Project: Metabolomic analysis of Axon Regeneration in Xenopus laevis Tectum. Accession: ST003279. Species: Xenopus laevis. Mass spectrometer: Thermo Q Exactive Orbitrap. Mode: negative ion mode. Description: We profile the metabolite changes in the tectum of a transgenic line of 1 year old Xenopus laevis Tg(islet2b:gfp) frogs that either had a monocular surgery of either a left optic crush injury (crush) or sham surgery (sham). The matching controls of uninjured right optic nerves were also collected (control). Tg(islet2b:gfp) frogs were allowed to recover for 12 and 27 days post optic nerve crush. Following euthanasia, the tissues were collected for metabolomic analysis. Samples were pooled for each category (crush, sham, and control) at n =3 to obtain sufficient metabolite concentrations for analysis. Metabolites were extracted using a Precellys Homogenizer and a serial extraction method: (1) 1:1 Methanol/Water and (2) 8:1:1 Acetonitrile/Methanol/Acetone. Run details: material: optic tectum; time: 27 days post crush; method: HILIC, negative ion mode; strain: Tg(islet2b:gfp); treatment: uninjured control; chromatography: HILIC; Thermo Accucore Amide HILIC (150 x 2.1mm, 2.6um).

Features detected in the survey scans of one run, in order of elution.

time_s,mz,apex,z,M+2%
713,192.9284,3.5e3,-,-
714,82.9707,6.0e4,-,-
714,92.0058,5.4e4,-,-
714,235.0836,4.7e4,1,-
714,218.0933,4.5e4,1,-
714,170.8702,3.2e4,-,-
714,189.8576,3.1e4,-,-
714,174.9555,2.6e4,-,-
714,180.9725,2.6e4,-,-
714,136.8621,2.2e4,-,-
714,204.9438,2.2e4,-,-
714,119.0339,2.1e4,-,-
714,172.8672,2.0e4,-,-
714,94.9893,2.0e4,-,-
714,93.0067,1.9e4,-,-
714,128.9586,1.8e4,-,-
714,92.9268,1.8e4,-,-
714,207.8364,1.5e4,-,-
714,205.8393,1.5e4,-,-
714,127.0003,1.4e4,-,-
714,221.8522,1.3e4,-,-
714,158.9902,1.2e4,-,-
714,184.8860,1.1e4,-,-
714,219.8551,1.1e4,-,-
714,248.9606,9.4e3,-,-
714,194.9148,9.1e3,-,-
714,159.8444,8.6e3,1,-
714,136.8610,8.1e3,-,-
714,186.8831,8.0e3,-,-
714,135.9700,7.9e3,-,-
714,105.9593,7.1e3,-,-
714,286.0811,6.7e3,-,-
714,381.1605,5.9e3,1,-
714,119.9459,5.9e3,-,-
714,186.1032,5.5e3,-,-
714,140.9852,5.3e3,-,-
714,170.9436,5.2e3,-,-
714,194.9882,4.8e3,-,-
714,209.8335,4.6e3,-,-
714,248.8872,4.2e3,-,-
714,202.9871,3.7e3,-,-
714,256.9595,3.7e3,-,-
714,88.0028,3.7e3,-,-
714,185.8651,3.6e3,-,-
714,130.9557,3.5e3,-,-
715,187.8605,5.3e4,-,-
715,134.8639,5.0e4,-,-
715,255.8223,4.6e4,-,-
715,257.8194,4.5e4,-,-
715,201.8016,3.6e4,-,-
715,193.8151,1.7e4,-,-
715,259.8165,1.6e4,-,-
715,208.9343,7.6e3,-,-
715,188.8970,7.3e3,-,-
715,148.0065,7.2e3,-,-
715,140.9119,7.1e3,-,-
715,167.9310,6.8e3,-,-
715,155.8733,6.8e3,-,-
715,200.1189,6.7e3,-,-
715,214.1347,5.9e3,-,-
715,191.8547,5.9e3,-,-
715,190.8940,5.6e3,-,-
715,129.9748,5.4e3,-,-
715,160.8452,4.1e3,-,-
715,138.8592,4.1e3,-,-
715,150.9407,3.9e3,-,-
715,316.9482,3.6e3,-,-
715,177.8442,3.5e3,-,-
715,173.0844,3.5e3,-,-
715,262.9764,3.3e3,-,-
718,105.0182,4.4e4,-,-
718,158.8459,3.7e4,-,-
718,166.8325,2.1e4,-,-
718,135.9700,5.2e3,-,-
723,132.8669,5.9e4,-,-
723,105.0182,3.7e4,-,-
723,174.9554,2.4e4,-,-
723,166.8324,2.1e4,-,-
723,92.0058,1.7e4,-,-
723,184.8858,1.3e4,-,-
723,158.9777,5.4e3,-,-
726,80.9736,5.7e4,-,-
726,187.8605,5.6e4,-,-
726,158.8459,4.4e4,-,-
726,84.9499,4.3e4,-,-
726,190.9279,3.5e4,-,-
726,204.9437,2.8e4,-,-
726,172.8672,2.2e4,-,-
726,102.9557,1.1e4,-,-
726,189.9310,8.0e3,-,-
726,218.9596,7.3e3,-,-
726,146.9377,6.7e3,-,-
726,244.9854,5.7e3,-,-
726,203.9469,5.3e3,-,-
726,165.8358,5.0e3,-,-
726,212.9789,4.9e3,-,-
726,179.9021,4.5e3,-,-
726,169.8732,4.1e3,-,-
726,174.8643,3.4e3,-,-
728,163.8388,1.6e4,-,-
